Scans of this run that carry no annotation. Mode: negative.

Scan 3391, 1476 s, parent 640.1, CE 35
mz        Intensity
===================
271.0     24
475.0     99
476.1     13
553.9     6
595.9     100
597.0     12

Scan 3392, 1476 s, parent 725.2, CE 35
mz        Intensity
===================
287.0     3
449.0     100
450.1     21
481.3     3
503.2     5
504.3     4
560.8     4
604.2     4
610.9     26
612.0     7
633.0     7
654.8     3
657.6     3
662.9     3
677.0     5
678.1     12
678.9     80
680.0     20
681.2     7
701.1     3

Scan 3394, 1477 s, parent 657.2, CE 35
mz        Intensity
===================
271.0     4
433.1     5
493.1     15
495.1     5
537.0     4
590.0     4
595.0     4
610.9     100
612.1     3
634.5     4
637.2     5
638.2     4

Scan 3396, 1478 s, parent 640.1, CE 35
mz        Intensity
===================
271.0     23
475.0     94
476.1     13
554.0     4
595.9     100
597.0     13

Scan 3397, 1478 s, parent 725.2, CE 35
mz        Intensity
===================
449.1     100
450.1     17
503.3     4
561.1     3
611.0     31
612.0     6
644.4     4
657.6     3
676.8     7
677.9     13
678.9     74
679.8     20
681.3     7
682.0     6
706.9     4

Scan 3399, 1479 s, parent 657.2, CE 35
mz        Intensity
===================
433.1     4
493.1     9
494.1     4
536.9     4
590.0     7
593.4     5
594.5     3
597.0     4
609.4     3
610.9     100
612.0     6
613.1     9
634.5     6
635.2     7
637.1     3
638.0     3
639.2     5

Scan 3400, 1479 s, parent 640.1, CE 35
mz        Intensity
===================
271.0     25
475.0     96
476.0     19
554.0     6
595.9     100
597.0     17

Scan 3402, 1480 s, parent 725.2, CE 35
mz        Intensity
===================
449.1     100
450.1     18
471.0     5
481.1     4
503.1     4
561.1     5
563.0     4
595.2     4
605.0     4
611.1     43
612.1     10
625.1     7
634.9     4
639.2     5
641.0     4
654.8     4
655.7     5
658.0     8
661.8     11
677.1     5
678.2     23
678.9     73
679.9     41
681.0     15
682.0     14
702.0     5
703.8     4
706.3     5

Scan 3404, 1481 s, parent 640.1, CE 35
mz        Intensity
===================
271.1     26
475.0     100
476.0     14
553.9     6
595.9     100
597.0     12

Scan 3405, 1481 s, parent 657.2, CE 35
mz        Intensity
===================
271.1     9
433.1     11
493.0     20
494.1     7
495.2     5
495.9     3
521.0     4
535.1     3
536.9     6
553.4     3
565.0     3
574.5     4
588.1     4
589.2     7
590.0     10
595.1     8
597.1     10
598.3     3
609.4     11
610.9     100
612.0     18
613.0     11
632.2     7
634.4     15
635.2     12
636.9     3
638.1     8
639.1     3

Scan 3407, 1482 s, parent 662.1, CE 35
mz        Intensity
===================
419.1     5
500.2     30
501.0     4
581.2     78
582.1     7
600.4     23
601.4     9
618.0     100

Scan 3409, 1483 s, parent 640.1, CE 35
mz        Intensity
===================
271.1     22
475.0     97
476.1     16
553.9     5
595.8     100
596.9     15

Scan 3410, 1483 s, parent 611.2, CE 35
mz        Intensity
===================
285.0     4
286.9     100
288.0     10
449.0     85
450.0     4
475.0     5
565.1     12
566.2     3
567.2     8

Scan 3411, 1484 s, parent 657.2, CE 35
mz        Intensity
===================
270.9     4
331.1     4
461.0     4
462.5     4
467.6     4
492.9     10
518.8     6
537.1     9
565.9     6
572.7     5
588.2     5
589.9     18
594.3     4
595.0     7
597.4     14
608.9     4
610.0     18
611.0     100
611.9     23
613.0     11
620.3     7
633.6     5
634.8     35
636.1     8
637.1     9
638.4     8
639.3     7
640.1     6

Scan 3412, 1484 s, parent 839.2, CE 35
mz        Intensity
===================
514.9     16
516.1     4
677.0     100
678.0     27

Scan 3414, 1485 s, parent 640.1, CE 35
mz        Intensity
===================
271.0     24
475.0     96
476.1     14
553.9     6
593.1     4
595.9     100
596.9     17

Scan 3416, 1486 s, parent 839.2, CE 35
mz        Intensity
===================
515.0     13
516.1     4
677.0     100
678.1     25

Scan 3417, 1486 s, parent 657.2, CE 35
mz        Intensity
===================
270.9     13
331.0     17
368.1     7
433.1     22
451.1     7
493.2     10
495.0     19
519.8     10
521.1     7
537.0     7
571.0     7
573.2     15
574.2     22
589.3     15
590.0     30
592.1     8
594.1     9
597.0     8
609.9     14
611.0     100
612.2     24
613.1     29
614.1     9
634.7     80
636.2     6
637.2     17
638.1     15
639.3     12

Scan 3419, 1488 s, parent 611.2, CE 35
mz        Intensity
===================
285.1     6
287.0     100
288.0     12
449.0     17
475.0     4
565.1     8
567.1     4

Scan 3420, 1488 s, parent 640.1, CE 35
mz        Intensity
===================
271.0     23
475.1     96
476.0     15
551.0     7
554.0     7
592.9     9
593.9     3
595.8     100
596.9     15
622.1     6

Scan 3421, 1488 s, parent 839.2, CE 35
mz        Intensity
===================
515.0     12
677.0     100
678.1     24

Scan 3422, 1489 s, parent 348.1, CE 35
mz        Intensity
===================
206.9     97
208.1     4
268.0     4
290.9     22
304.1     100
305.1     5

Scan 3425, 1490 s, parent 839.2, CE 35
mz        Intensity
===================
515.1     12
676.9     100
678.0     25

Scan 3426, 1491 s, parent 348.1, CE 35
mz        Intensity
===================
207.0     96
208.0     3
290.9     20
304.0     100
305.1     6

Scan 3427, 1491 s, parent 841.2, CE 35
mz        Intensity
===================
514.9     5
676.9     83
678.0     26
678.9     8
797.0     100
798.0     4

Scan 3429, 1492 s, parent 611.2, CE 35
mz        Intensity
===================
285.1     7
287.0     100
288.1     13
449.0     14
475.0     3
565.2     11
566.3     4
567.2     6

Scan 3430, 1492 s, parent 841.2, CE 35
mz        Intensity
===================
515.0     4
676.9     69
678.0     21
679.0     5
797.1     100

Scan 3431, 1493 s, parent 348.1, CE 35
mz        Intensity
===================
207.0     97
208.1     4
290.8     23
304.0     100
305.0     6

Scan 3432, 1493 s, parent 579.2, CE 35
mz        Intensity
===================
535.0     100
535.9     4

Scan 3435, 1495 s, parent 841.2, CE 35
mz        Intensity
===================
514.9     4
677.0     49
678.0     16
679.0     5
797.0     100

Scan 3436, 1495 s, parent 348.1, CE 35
mz        Intensity
===================
207.0     100
208.0     3
278.9     3
290.8     24
304.0     99
305.1     5

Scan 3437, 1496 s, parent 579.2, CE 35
mz        Intensity
===================
535.0     100
536.1     3

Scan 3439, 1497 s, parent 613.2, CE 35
mz        Intensity
===================
287.1     34
288.1     4
373.1     65
374.2     15
385.1     4
403.1     32
404.1     4
433.0     8
434.1     3
449.1     4
475.1     14
476.0     4
493.0     100
494.0     17
505.2     7
523.0     5
567.4     3
595.0     8

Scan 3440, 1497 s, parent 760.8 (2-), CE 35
mz        Intensity
===================
713.6     18
714.7     47
736.7     74
737.7     100

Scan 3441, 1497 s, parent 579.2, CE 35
mz        Intensity
===================
535.0     100
536.1     3

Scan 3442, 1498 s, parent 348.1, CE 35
mz        Intensity
===================
207.0     95
208.0     5
290.8     22
304.0     100
305.0     10

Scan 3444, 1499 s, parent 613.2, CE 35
mz        Intensity
===================
287.0     12
373.0     63
374.0     12
403.0     29
404.1     7
433.1     10
449.1     5
475.1     10
493.0     100
494.1     17
505.1     7
523.1     5
595.1     7

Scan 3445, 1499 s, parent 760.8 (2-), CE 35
mz        Intensity
===================
713.8     21
714.8     26
736.4     32
737.4     100

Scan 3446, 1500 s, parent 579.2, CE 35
mz        Intensity
===================
535.0     100
536.0     5

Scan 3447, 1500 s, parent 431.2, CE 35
mz        Intensity
===================
179.0     5
385.1     100
386.1     16

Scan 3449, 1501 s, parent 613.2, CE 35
mz        Intensity
===================
287.0     9
373.0     62
374.1     12
403.1     29
404.1     5
433.1     8
449.0     10
475.0     12
476.1     3
493.0     100
494.1     17
505.0     7
523.0     6
595.0     6

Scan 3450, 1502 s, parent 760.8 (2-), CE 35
mz        Intensity
===================
713.8     26
714.7     35
715.3     5
736.8     100
737.6     97

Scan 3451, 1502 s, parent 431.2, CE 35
mz        Intensity
===================
178.9     5
385.0     100
386.0     20

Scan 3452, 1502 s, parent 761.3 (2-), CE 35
mz        Intensity
===================
713.8     14
714.7     28
715.4     15
736.8     66
737.8     100

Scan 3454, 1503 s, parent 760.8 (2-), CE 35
mz        Intensity
===================
713.5     10
714.6     36
715.2     10
736.4     32
737.4     100
738.1     20

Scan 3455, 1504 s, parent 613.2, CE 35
mz        Intensity
===================
287.1     10
373.0     61
374.1     11
403.0     31
404.2     6
433.1     8
449.1     20
450.1     7
451.0     7
475.1     13
493.0     100
494.0     18
505.1     8
523.0     4
567.1     7
568.2     3
595.1     8

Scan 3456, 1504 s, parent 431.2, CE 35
mz        Intensity
===================
179.0     5
385.0     100
386.1     20

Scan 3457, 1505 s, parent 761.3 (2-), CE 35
mz        Intensity
===================
714.4     48
715.4     26
736.7     46
737.5     100
738.1     72

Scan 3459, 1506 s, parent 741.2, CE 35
mz        Intensity
===================
255.1     9
271.0     29
272.1     4
299.0     8
300.0     100
300.9     68
302.0     5
325.0     4
343.0     18
433.1     7
465.1     5
475.0     25
476.2     5
547.0     5
573.1     4
579.0     7
591.0     58
592.0     15
594.9     5
609.1     91
610.1     18
651.1     4
693.9     5
694.9     10
697.0     13
716.7     44
717.8     9
723.0     13

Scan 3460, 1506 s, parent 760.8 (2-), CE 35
mz        Intensity
===================
714.0     10
714.8     32
736.5     24
737.6     100

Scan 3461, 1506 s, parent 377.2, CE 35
mz        Intensity
===================
179.0     13
331.0     100
332.0     11

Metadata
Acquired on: Thermo Scientific LTQ FT
Accession: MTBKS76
